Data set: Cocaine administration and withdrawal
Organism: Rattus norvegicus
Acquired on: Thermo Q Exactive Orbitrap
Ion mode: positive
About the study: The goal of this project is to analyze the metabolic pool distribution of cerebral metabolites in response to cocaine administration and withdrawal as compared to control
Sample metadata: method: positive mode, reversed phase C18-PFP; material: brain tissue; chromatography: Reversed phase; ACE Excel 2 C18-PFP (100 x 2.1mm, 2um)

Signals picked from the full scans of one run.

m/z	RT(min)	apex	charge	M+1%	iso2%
341.7	1.44	5.0e4	-	-	-
512.1	1.44	3.6e4	1	43	-
503.2	1.44	3.5e4	-	-	-
700.0	1.45	1.1e5	1	32	16
223.9	1.45	9.2e4	-	-	-
192.0	1.45	9.0e4	-	-	-
501.1	1.45	5.9e4	1	25	-
235.9	1.45	4.1e4	-	-	-
424.0	1.45	4.0e4	-	-	-
237.2	1.45	3.5e4	-	-	-
288.2	1.45	3.4e4	-	-	-
406.8	1.45	1.2e5	1	20	-
334.0	1.45	3.2e4	-	-	-
105.2	1.46	7.3e4	-	-	-
191.3	1.46	4.7e4	-	-	-
235.2	1.46	3.7e4	-	-	-
203.1	1.46	3.3e4	-	-	-
186.1	1.47	6.8e4	-	-	-
390.1	1.47	2.9e4	-	-	-
215.1	1.47	3.5e4	-	-	-
819.1	1.48	8.6e4	1	78	-
176.2	1.48	5.8e4	-	-	-
329.9	1.48	2.9e4	-	-	-
138.2	1.49	5.3e4	-	-	-
417.8	1.49	3.1e4	-	-	-
698.8	1.49	9.3e4	-	-	-
89.3	1.49	8.5e4	-	-	-
431.2	1.49	3.9e4	1	27	-
191.9	1.51	1.2e5	-	-	-
193.0	1.51	3.2e4	-	-	-
172.6	1.51	3.0e4	-	-	-
375.1	1.51	7.2e4	-	-	-
257.2	1.52	6.6e4	-	-	-
510.1	1.52	5.5e4	1	32	-
380.0	1.52	5.1e4	1	22	-
397.2	1.52	3.9e4	-	-	-
105.2	1.52	3.9e4	-	-	-
255.5	1.53	8.7e4	-	-	-
276.1	1.53	4.2e4	-	-	-
438.2	1.53	3.5e4	1	44	-
540.1	1.54	3.8e4	-	-	-
405.5	1.54	9.5e4	1	12	-
540.3	1.54	6.7e4	-	-	-
379.3	1.54	3.3e4	-	-	-
203.1	1.54	3.3e4	-	-	-
467.3	1.54	2.9e4	-	-	-
253.1	1.55	4.5e4	-	-	-
140.2	1.55	4.0e4	-	-	-
110.2	1.55	4.3e4	-	-	-
284.0	1.55	3.5e4	-	-	-
318.1	1.55	3.4e4	-	-	-
468.2	1.55	3.2e4	-	-	-
264.2	1.56	6.3e4	-	-	-
271.2	1.56	5.6e4	1	19	-
127.2	1.56	5.0e4	-	-	-
237.2	1.56	4.1e4	-	-	-
364.1	1.56	3.7e4	-	-	-
261.2	1.56	3.0e4	-	-	-
310.2	1.57	4.2e4	-	-	-
404.1	1.57	4.1e4	-	-	-
361.3	1.58	9.0e4	-	-	-
362.0	1.58	4.8e4	-	-	-
504.5	1.58	8.1e4	1	26	-
586.3	1.58	5.8e4	1	36	12
243.4	1.58	5.4e4	-	-	-
226.2	1.58	4.9e4	-	-	-
472.9	1.58	4.2e4	-	-	-
485.5	1.58	4.0e4	1	26	-
190.2	1.58	3.1e4	-	-	-
378.1	1.60	5.4e4	-	-	-
153.1	1.60	4.2e4	-	-	-
221.1	1.60	4.0e4	-	-	-
189.1	1.61	3.8e4	-	-	-
259.1	1.62	4.1e4	-	-	-
402.0	1.62	3.4e4	-	-	-
455.4	1.62	3.3e4	-	-	-
427.2	1.62	6.2e4	-	-	-
253.2	1.62	5.8e4	-	-	-
569.2	1.62	5.0e4	1	28	11
339.2	1.62	4.4e4	-	-	-
239.1	1.62	3.1e4	-	-	-
422.0	1.62	3.1e4	-	-	-
456.1	1.63	8.9e4	1	23	-
234.1	1.63	5.0e4	-	-	-
311.2	1.63	3.2e4	-	-	-
264.1	1.64	6.9e4	-	-	-
168.2	1.64	8.1e4	-	-	-
162.1	1.64	4.4e4	-	-	-
215.0	1.64	3.2e4	-	-	-
213.0	1.64	3.2e4	-	-	-
319.3	1.64	3.2e4	-	-	-
144.2	1.65	4.7e4	-	-	-
425.9	1.66	4.5e4	-	-	-
298.1	1.66	4.2e4	-	-	-
479.4	1.66	3.9e4	1	40	-
360.1	1.66	3.0e4	-	-	-
293.1	1.66	4.1e4	-	-	-
315.2	1.66	3.6e4	-	-	-
515.5	1.66	3.4e4	-	-	-
412.0	1.67	5.6e4	-	-	-
218.1	1.67	4.2e4	-	-	-
348.2	1.67	3.7e4	-	-	-
143.2	1.67	3.0e4	-	-	-
217.1	1.69	7.3e4	-	-	-
423.2	1.69	4.8e4	-	-	-
404.2	1.69	3.7e4	-	-	-
498.5	1.69	3.5e4	-	-	-
259.1	1.69	3.3e4	-	-	-
481.9	1.69	3.2e4	-	-	-
460.1	1.69	3.0e4	-	-	-
100.2	1.69	6.5e4	-	-	-
398.2	1.69	3.4e4	-	-	-
396.2	1.69	2.9e4	1	38	-
366.2	1.70	9.6e4	1	31	16
414.1	1.70	4.3e4	-	-	-
413.2	1.71	8.9e4	-	-	-
150.1	1.71	8.0e4	-	-	-
165.0	1.71	3.3e4	-	-	-
243.3	1.71	1.1e5	1	22	-
505.6	1.71	5.7e4	1	24	26
192.2	1.71	4.3e4	-	-	-
279.1	1.71	4.0e4	-	-	-
485.4	1.71	4.0e4	1	39	-
416.1	1.72	3.7e4	-	-	-
526.0	1.73	1.1e5	1	11	-
384.9	1.73	3.0e4	-	-	-
223.1	1.73	4.5e4	-	-	-
292.3	1.73	3.1e4	-	-	-
283.0	1.74	1.2e5	1	21	-
249.1	1.74	9.7e4	-	-	-
301.0	1.74	8.3e4	-	-	-
346.1	1.74	6.1e4	1	34	-
519.8	1.74	4.8e4	-	-	-
216.1	1.75	1.2e5	-	-	-
306.0	1.75	5.5e4	-	-	-
305.5	1.76	4.2e4	-	-	-
250.1	1.76	1.2e5	-	-	-
201.0	1.76	7.2e4	-	-	-
95.5	1.76	7.1e4	-	-	-
220.1	1.76	5.3e4	-	-	-
184.1	1.76	4.6e4	-	-	-
202.0	1.76	4.4e4	-	-	-
228.2	1.76	3.6e4	-	-	-
357.9	1.76	3.5e4	-	-	-
243.0	1.77	5.1e4	-	-	-
457.9	1.78	4.7e4	1	33	-
458.2	1.79	4.3e4	1	35	-
333.2	1.79	3.1e4	-	-	-
273.1	1.80	9.9e4	-	-	-
186.1	1.80	9.4e4	-	-	-
408.9	1.80	6.0e4	1	22	-
409.5	1.80	3.3e4	-	-	-
251.1	1.81	1.3e5	1	17	-
257.0	1.81	7.8e4	-	-	-
505.8	1.81	7.5e4	-	-	-
185.2	1.81	5.7e4	-	-	-
204.1	1.81	4.1e4	-	-	-
385.0	1.81	6.8e4	1	23	-
414.0	1.82	1.2e5	1	24	-
161.1	1.82	3.5e4	-	-	-
507.5	1.82	3.1e4	-	-	-
218.1	1.83	8.3e4	-	-	-
452.2	1.83	5.9e4	1	47	15
287.0	1.83	3.6e4	-	-	-
532.6	1.83	3.5e4	-	-	-
171.1	1.83	3.2e4	-	-	-
128.2	1.83	5.9e4	-	-	-
345.7	1.84	7.7e4	-	-	-
144.2	1.84	5.5e4	-	-	-
336.4	1.85	9.3e4	-	-	-
338.1	1.85	6.9e4	-	-	-
345.0	1.85	5.7e4	-	-	-
288.2	1.85	3.0e4	-	-	-
279.0	1.85	4.5e4	-	-	-
243.3	1.85	4.3e4	-	-	-
333.8	1.85	3.7e4	-	-	-
225.2	1.86	1.1e5	-	-	-
226.0	1.86	8.9e4	-	-	-
246.3	1.86	3.5e4	-	-	-
265.0	1.86	3.5e4	-	-	-
713.6	1.86	3.2e4	-	-	-
337.0	1.86	3.1e4	-	-	-
441.8	1.87	8.2e4	-	-	-
100.2	1.87	4.8e4	-	-	-
442.8	1.87	4.3e4	1	47	-
415.8	1.87	4.0e4	-	-	-
277.1	1.87	9.2e4	1	28	-
526.0	1.87	4.2e4	-	-	-
251.4	1.88	5.3e4	-	-	-
250.3	1.88	3.3e4	-	-	-
203.2	1.89	7.3e4	-	-	-
413.1	1.89	6.1e4	-	-	-
550.5	1.89	6.0e4	-	-	-
221.1	1.89	4.5e4	-	-	-
269.2	1.89	3.7e4	-	-	-
450.4	1.89	3.4e4	-	-	-
404.2	1.89	7.4e4	-	-	-
524.8	1.89	5.0e4	-	-	-
405.2	1.89	3.3e4	-	-	-
436.1	1.90	5.4e4	1	23	-
